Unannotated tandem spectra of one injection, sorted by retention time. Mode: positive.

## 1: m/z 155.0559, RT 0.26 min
# mz;intensity
95.0266;210
109.0443;999
110.0520;656
111.0582;81
137.0435;93
155.0557;440

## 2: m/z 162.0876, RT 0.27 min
# mz;intensity
60.9877;20
79.9902;19
84.9934;37
86.0251;21
88.0401;22
99.0104;21
100.0432;20
101.0279;28
102.0585;160
103.0064;37
107.0418;22
114.9923;26
116.0196;25
116.0760;204
117.0801;19
121.0572;70
122.0652;40
131.0418;26
136.0489;18
142.0582;19
154.9781;24
160.0713;63
162.0882;999

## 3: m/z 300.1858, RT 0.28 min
# mz;intensity
81.0335;147
84.0450;106
95.0515;48
99.0106;112
102.0586;888
115.0077;95
116.0762;56
123.0871;673
124.0900;54
126.0252;40
128.0775;68
143.0669;272
145.0226;294
159.0399;344
162.0517;55
176.0680;40
193.1164;232
202.0866;999
203.0895;78
216.1035;789
217.1065;76
227.1207;70
228.1048;51
242.1225;43
245.1329;139
250.1369;51
284.1713;41

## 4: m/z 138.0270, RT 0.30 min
# mz;intensity
64.9988;57
77.9968;186
79.0047;31
80.0148;39
91.0208;30
92.0152;390
93.0231;129
94.0311;581
95.0333;53
96.0114;103
97.0441;30
110.0027;57
110.0288;132
111.0297;24
120.0480;33
121.0567;33
136.0848;41
138.0271;999

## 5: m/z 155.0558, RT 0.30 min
# mz;intensity
95.0266;215
109.0444;999
110.0515;564
111.0575;48
137.0452;112
155.0563;337

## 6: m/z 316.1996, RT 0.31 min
# mz;intensity
81.0339;112
84.0451;85
102.0584;999
103.0615;49
115.0080;137
123.0870;319
128.0779;89
159.0398;89
216.1029;142
316.1992;208

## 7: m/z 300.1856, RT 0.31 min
# mz;intensity
81.0343;81
84.0443;69
99.0110;89
102.0587;681
115.0081;81
116.0763;48
123.0868;564
128.0778;72
143.0672;80
145.0224;300
159.0394;264
193.1165;331
202.0864;999
203.0894;79
216.1033;569
217.1066;70
228.1041;50
242.1208;51
245.1310;69
300.1863;55

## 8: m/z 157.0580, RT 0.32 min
# mz;intensity
68.0093;48
95.0260;241
109.0443;999
110.0513;613
111.0562;152
137.0443;75
155.0556;438

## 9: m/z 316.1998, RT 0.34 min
# mz;intensity
81.0336;105
84.0450;96
102.0583;999
103.0609;66
105.0374;50
115.0079;161
123.0869;321
128.0778;71
159.0402;100
163.0485;114
216.1037;134
316.1983;170

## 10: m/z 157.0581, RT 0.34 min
# mz;intensity
72.8969;69
83.0125;65
95.0260;260
96.0312;49
109.0440;999
110.0523;767
111.0579;79
114.0586;67
115.0245;69
128.0334;44
137.0423;145
138.0468;55
155.0557;383

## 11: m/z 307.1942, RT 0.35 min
# mz;intensity
81.0341;55
84.0458;90
92.9989;69
96.0355;50
99.0110;53
102.0607;54
108.0122;80
115.0078;66
116.0760;424
117.0798;44
120.0143;357
122.0418;92
123.0494;460
123.0871;288
124.0569;937
125.0608;61
136.0116;348
138.0262;78
145.0237;178
148.0240;452
159.0407;163
163.0491;87
183.9835;800
184.9854;63
185.9810;43
186.0107;680
200.1255;216
202.0862;474
203.0900;60
204.0231;999
205.0273;92
206.0213;53
213.0939;61
216.1041;273
241.0907;785
242.0956;94

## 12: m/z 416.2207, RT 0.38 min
# mz;intensity
81.0325;81
95.0140;60
95.0519;51
100.9889;45
102.0591;176
105.0376;49
107.0563;51
115.0085;97
122.0719;47
123.0497;90
123.0866;258
124.0896;73
133.0560;47
145.0223;290
147.0854;49
150.0749;63
153.0661;49
159.0407;197
162.0518;47
163.0475;94
166.1324;52
178.0706;48
187.0898;71
202.0867;999
203.0899;120
216.1022;817
217.1093;94
228.1064;98
243.1298;46
277.1364;59
301.0585;58
301.1707;49
351.0465;94
371.1674;65
414.2406;49
416.2244;310

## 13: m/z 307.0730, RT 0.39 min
# mz;intensity
64.9997;68
84.0448;49
92.9990;141
95.0265;69
96.0336;135
102.0581;58
104.0158;65
108.0115;143
116.0759;140
120.0143;513
121.0174;47
122.0404;156
123.0494;486
123.0877;56
124.0573;999
125.0418;91
125.0596;74
136.0118;371
138.0275;188
145.0231;102
148.0239;456
159.0393;56
163.0506;49
183.9832;479
186.0096;485
202.0860;95
204.0233;606
205.0259;54
206.0204;47
213.0935;199
241.0898;721
242.0969;55
307.0728;685

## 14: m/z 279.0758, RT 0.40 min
# mz;intensity
92.0150;293
108.0124;659
109.0154;49
122.0410;82
124.0571;999
125.0607;69
155.9859;453
186.0106;375
204.0226;591
205.0242;41
213.0928;201
279.0754;118

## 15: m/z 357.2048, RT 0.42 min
# mz;intensity
81.0334;86
84.0446;41
99.0109;102
102.0582;72
115.0082;159
123.0873;296
140.1147;40
143.0668;468
145.0230;145
156.0755;70
159.0399;386
176.0698;70
184.1105;54
202.0865;657
203.0889;66
216.1033;999
217.1074;104
227.1200;42
228.1045;69
242.1211;48
245.1323;76
250.1379;287
324.2039;101

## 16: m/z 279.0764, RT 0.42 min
# mz;intensity
92.0151;217
108.0124;523
122.0411;79
124.0571;999
125.0602;61
155.9856;613
186.0107;479
204.0229;698
213.0936;239
279.0763;218

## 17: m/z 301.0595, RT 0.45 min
# mz;intensity
108.0128;43
165.0637;999
166.0669;49
180.0217;56
195.0776;100
198.0336;53
301.0599;263

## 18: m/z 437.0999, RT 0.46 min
# mz;intensity
108.0132;52
124.0573;181
155.9862;256
157.0589;50
186.0098;184
204.0226;358
213.0967;43
279.0763;999
280.0793;139
281.0733;45
298.0518;108
301.0593;127
307.0566;47
317.0250;220
335.0375;298
336.0417;68
353.0491;229
371.0609;645
372.0639;165
373.0596;51

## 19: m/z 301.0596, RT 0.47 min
# mz;intensity
102.0594;52
107.0536;44
119.0556;42
123.0876;41
131.0565;55
145.0240;62
145.0742;60
159.0903;54
163.0478;539
165.0634;999
166.0657;51
177.0649;112
195.0791;127
301.0602;267

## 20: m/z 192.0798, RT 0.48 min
# mz;intensity
106.0330;68
107.0406;73
108.0486;195
122.0302;55
132.0518;25
134.0318;278
135.0355;21
149.0570;120
150.0650;494
151.0680;41
164.0461;55
174.0677;59
181.0505;161
192.0802;999

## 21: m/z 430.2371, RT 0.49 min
# mz;intensity
99.0108;49
102.0584;48
115.0081;111
123.0871;153
159.0397;326
216.1034;999
217.1068;113
242.1214;60
430.2368;95

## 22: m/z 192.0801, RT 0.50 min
# mz;intensity
106.0329;74
107.0405;108
108.0487;210
122.0296;76
132.0517;34
134.0317;339
149.0570;128
150.0649;582
151.0687;46
164.0459;63
174.0679;54
181.0506;168
192.0799;999

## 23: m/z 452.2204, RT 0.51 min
# mz;intensity
84.0453;203
110.0648;45
115.0069;76
123.0870;385
166.1352;384
167.1370;67
242.1215;87
298.1874;999
299.1924;253
300.1923;44
452.2193;88

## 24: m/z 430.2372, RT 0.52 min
# mz;intensity
99.0105;72
102.0586;50
115.0079;123
123.0871;152
159.0401;354
216.1035;999
217.1060;108
242.1209;70
430.2376;97

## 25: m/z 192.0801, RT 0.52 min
# mz;intensity
106.0327;61
107.0411;101
108.0484;163
109.0518;22
122.0293;75
132.0507;23
134.0319;326
135.0359;27
149.0569;111
150.0649;474
151.0688;54
164.0458;45
174.0676;72
181.0505;156
192.0801;999

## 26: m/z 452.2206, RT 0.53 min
# mz;intensity
81.0329;58
84.0467;133
110.0663;52
115.0066;49
119.0587;41
123.0874;192
140.0418;58
166.1334;484
167.1371;44
180.9530;41
181.0826;41
242.1204;58
254.1161;53
279.0714;44
295.0972;48
298.1876;999
299.1930;157
301.0586;54
323.0386;60
339.1844;44
371.0591;92
391.2005;46
449.2073;57
452.2204;113

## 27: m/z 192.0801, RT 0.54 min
# mz;intensity
106.0323;85
107.0412;93
108.0487;160
109.0526;22
122.0295;78
132.0519;30
134.0318;319
135.0379;27
149.0571;140
150.0647;520
151.0685;45
164.0465;34
174.0676;72
181.0515;160
192.0800;999

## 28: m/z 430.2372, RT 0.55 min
# mz;intensity
84.0444;45
99.0110;47
102.0575;47
115.0074;70
123.0877;159
159.0403;284
160.0418;41
216.1037;999
217.1056;127
242.1245;41
430.2367;73

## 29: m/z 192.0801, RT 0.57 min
# mz;intensity
106.0331;88
107.0167;26
107.0410;115
108.0487;204
109.0494;25
122.0299;65
132.0530;45
132.9849;61
134.0320;338
135.0364;24
148.0496;23
149.0197;29
149.0584;126
150.0650;561
150.9972;110
151.0681;49
164.0464;64
167.0314;23
169.0117;112
174.0686;34
181.0516;130
192.0803;999

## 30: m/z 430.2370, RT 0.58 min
# mz;intensity
81.0343;54
99.0112;40
102.0594;52
115.0082;149
123.0859;166
159.0398;461
216.1031;999
217.1062;213
242.1211;76
430.2353;102

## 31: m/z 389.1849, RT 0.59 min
# mz;intensity
84.0466;76
102.0584;78
123.0850;55
133.0324;50
138.0638;43
143.0700;44
145.0247;54
145.0738;59
163.0484;123
173.0692;56
177.0606;43
191.0166;44
202.0854;226
207.0765;59
213.1081;43
216.1026;42
227.0364;51
231.1182;44
245.1330;67
255.1227;49
263.1101;46
285.1649;46
291.1420;43
315.1423;64
317.1585;77
341.1646;50
343.1382;56
357.1618;114
358.1620;107
359.1716;62
371.1715;115
372.1804;245
373.1901;145
387.1697;380
387.2164;70
389.1844;999

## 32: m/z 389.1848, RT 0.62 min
# mz;intensity
102.0587;93
107.0544;45
123.0887;49
128.9682;40
143.0628;77
145.0263;104
156.0720;46
157.0777;50
159.0376;82
159.0904;56
163.0490;139
177.0643;99
183.0910;51
187.1233;42
193.1185;56
199.0874;49
202.0885;159
207.0764;96
216.1059;70
217.1031;45
219.0491;48
228.1106;52
245.0476;40
245.1341;60
247.0661;46
277.1168;40
315.1440;69
343.1377;73
357.1132;42
360.1738;40
361.1847;44
371.1717;173
372.1814;50
373.1886;53
387.1679;241
389.1859;999

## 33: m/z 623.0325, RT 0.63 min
# mz;intensity
289.9286;42
331.9423;85
333.9390;36
351.9522;53
353.9461;37
393.9635;177
413.9692;95
415.9664;100
455.9812;157
457.9776;42
475.9888;163
477.9849;293
540.0035;806
541.0062;85
558.0151;239
623.0318;999

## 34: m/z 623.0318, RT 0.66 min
# mz;intensity
287.9335;43
289.9314;55
331.9427;96
351.9497;54
393.9638;189
413.9706;107
415.9671;97
455.9835;177
457.9756;53
475.9879;182
477.9848;336
540.0031;891
541.0078;100
558.0151;292
559.0165;43
623.0323;999

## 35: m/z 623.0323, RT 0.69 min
# mz;intensity
269.9211;46
289.9312;56
290.9135;43
331.9413;88
351.9487;55
393.9626;180
395.9593;37
413.9706;117
415.9660;108
455.9829;171
457.9781;54
475.9878;188
477.9860;339
540.0043;888
541.0085;103
558.0163;305
559.0193;36
623.0319;999

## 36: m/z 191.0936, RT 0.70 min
# mz;intensity
84.9239;78
106.0356;146
107.0412;232
108.0492;284
117.0261;63
121.9901;62
122.0336;98
134.0337;425
135.0365;96
149.0565;284
150.0657;999
164.0482;113
174.0742;93
181.0509;198

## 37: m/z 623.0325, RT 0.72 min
# mz;intensity
289.9287;69
331.9411;79
351.9494;75
373.9555;51
393.9611;188
413.9697;120
415.9668;127
455.9832;173
457.9792;67
475.9899;196
477.9855;314
478.9853;46
540.0029;830
541.0067;122
558.0137;309
623.0316;999

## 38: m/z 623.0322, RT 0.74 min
# mz;intensity
289.9291;50
331.9432;73
351.9524;59
393.9619;204
413.9684;104
415.9647;114
455.9797;163
457.9785;45
475.9882;170
477.9859;325
478.9847;40
540.0031;819
541.0064;93
558.0134;262
559.0173;38
623.0323;999

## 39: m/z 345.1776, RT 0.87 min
# mz;intensity
163.0474;616
164.0524;49
177.0647;999
178.0657;62
207.0792;129

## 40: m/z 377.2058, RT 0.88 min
# mz;intensity
163.0479;407
177.0651;999
178.0669;84
207.0783;409
239.1071;58

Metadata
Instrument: maXis
Run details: run type: blank; method: C18 reverse phase, ESI positive, maXis
Data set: Sarcophyton coral samples from Palau
MassIVE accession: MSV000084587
